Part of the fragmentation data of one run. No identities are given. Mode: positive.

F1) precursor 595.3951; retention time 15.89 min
271.891 100
531.064 81
186.091 77
571.517 74
215.086 70
430.316 68
466.061 68
243.138 67
437.234 66
491.015 66

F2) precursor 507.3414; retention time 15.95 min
381.188 100
421.216 57
243.123 47
200.103 46
155.067 44
215.091 43
505.223 42
505.302 42
172.070 36
445.785 35

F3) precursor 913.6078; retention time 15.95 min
801.203 100
578.560 80
369.269 77
672.464 75
414.288 69
827.121 66
605.004 64
381.104 62
711.093 62
729.231 62

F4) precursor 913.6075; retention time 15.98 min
897.169 100
226.952 73
300.915 66
747.586 66
750.451 66
761.401 62
865.652 62
175.112 60
555.776 59
760.462 58

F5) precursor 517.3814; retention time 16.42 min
474.768 100
127.042 71
476.263 69
230.131 63
208.135 57
243.253 57
373.213 55
238.985 54
158.983 53
173.077 53

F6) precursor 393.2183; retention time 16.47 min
329.245 100
274.252 98
309.861 96
149.023 95
231.857 87
95.089 84
157.099 80
277.326 71
329.321 71
194.189 69

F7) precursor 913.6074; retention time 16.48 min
233.922 100
501.882 87
322.869 80
580.323 80
711.511 79
224.071 73
263.079 71
911.502 71
226.949 70
797.201 70

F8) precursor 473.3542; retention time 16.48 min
292.856 100
375.298 95
439.424 94
458.374 86
232.084 82
173.084 74
198.775 74
459.299 73
260.120 71
151.112 65

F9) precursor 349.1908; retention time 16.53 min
118.838 100
228.879 87
287.149 80
50.963 76
84.018 76
267.778 76
322.391 75
289.156 71
293.736 71
300.302 65

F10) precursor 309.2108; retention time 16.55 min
137.139 100
307.155 80
222.157 48
266.291 48
137.106 47
158.963 46
280.337 45
149.025 44
262.992 43
111.042 42

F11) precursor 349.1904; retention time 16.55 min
294.084 100
319.179 77
345.715 68
280.063 63
266.116 62
123.005 60
333.259 60
119.055 58
261.181 54
309.208 46

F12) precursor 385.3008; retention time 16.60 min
225.220 100
173.082 88
358.182 88
107.017 86
261.709 84
344.880 84
383.275 77
289.034 70
211.183 68
115.056 67

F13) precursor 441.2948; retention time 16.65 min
173.083 100
184.893 70
330.956 57
403.330 53
376.345 52
408.700 51
421.359 50
438.400 49
439.290 49
247.211 48

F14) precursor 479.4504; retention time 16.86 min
461.419 100
125.108 58
477.316 55
424.373 50
423.367 47
463.425 39
424.403 37
476.325 37
362.668 36
465.375 36

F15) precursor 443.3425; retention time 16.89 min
441.295 100
441.331 41
352.391 30
370.097 28
314.249 26
215.109 24
341.212 24
243.939 22
234.096 21
207.248 20

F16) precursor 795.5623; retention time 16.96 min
793.555 100
295.149 72
338.035 72
265.194 65
774.034 63
729.784 61
322.269 59
439.379 57
130.954 55
201.054 53

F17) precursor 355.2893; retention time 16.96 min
353.193 100
302.678 64
353.695 59
220.123 56
273.754 55
149.130 52
311.274 48
353.218 48
353.306 48
101.041 47

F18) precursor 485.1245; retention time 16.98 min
475.716 100
228.096 78
460.135 75
442.086 74
423.001 72
430.703 72
200.953 66
445.297 66
482.293 66
482.424 66

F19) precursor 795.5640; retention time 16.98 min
793.554 100
763.137 88
150.948 75
736.785 70
158.965 68
570.222 67
326.247 61
580.414 61
779.754 61
371.207 59

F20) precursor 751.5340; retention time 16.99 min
749.535 100
164.011 74
233.144 74
226.952 70
487.346 70
730.531 70
53.080 67
441.312 67
676.728 67
204.085 62

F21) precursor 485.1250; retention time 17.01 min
483.284 100
461.186 97
396.305 91
482.295 86
173.077 83
445.302 83
481.808 83
248.081 79
280.080 79
322.212 78

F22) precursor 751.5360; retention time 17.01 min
746.231 100
702.119 90
747.956 81
119.085 80
650.981 80
624.161 76
724.379 75
586.707 69
267.042 68
501.392 68

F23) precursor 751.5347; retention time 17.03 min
120.969 100
165.167 65
251.071 63
169.062 60
247.862 59
721.099 55
265.960 54
749.531 54
740.728 52
349.868 50

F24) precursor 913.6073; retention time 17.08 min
226.951 100
692.255 61
306.088 59
401.947 59
909.965 59
273.000 55
702.684 55
911.614 55
262.134 53
471.722 53

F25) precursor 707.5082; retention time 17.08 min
158.962 100
387.259 70
226.949 65
532.558 65
279.158 61
344.850 59
247.915 48
200.862 46
200.947 46
357.263 46

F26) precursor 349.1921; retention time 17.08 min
335.294 100
279.331 35
168.871 30
156.829 30
155.169 29
219.171 29
95.085 27
149.028 26
199.061 26
137.131 25

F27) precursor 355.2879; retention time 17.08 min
355.285 100
336.292 20
203.185 12
181.160 10
73.924 10
95.087 9
313.229 9
353.047 9
212.194 9
352.307 9

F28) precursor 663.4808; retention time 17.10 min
374.305 100
375.305 74
286.101 61
129.983 57
454.972 57
185.063 56
337.110 56
373.254 56
536.918 55
184.903 54

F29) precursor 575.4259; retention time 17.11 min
193.939 100
266.181 85
295.064 78
372.943 72
173.074 70
361.278 70
333.146 68
507.010 67
93.066 61
311.260 59

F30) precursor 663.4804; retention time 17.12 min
375.315 100
554.533 74
529.609 73
246.088 70
226.952 69
338.138 66
661.443 64
452.542 62
465.458 62
503.243 62

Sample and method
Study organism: Microbial and fungal isolates from lichen
MS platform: maXis
Sample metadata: material: agar culture extract
Study: Lichen isolates
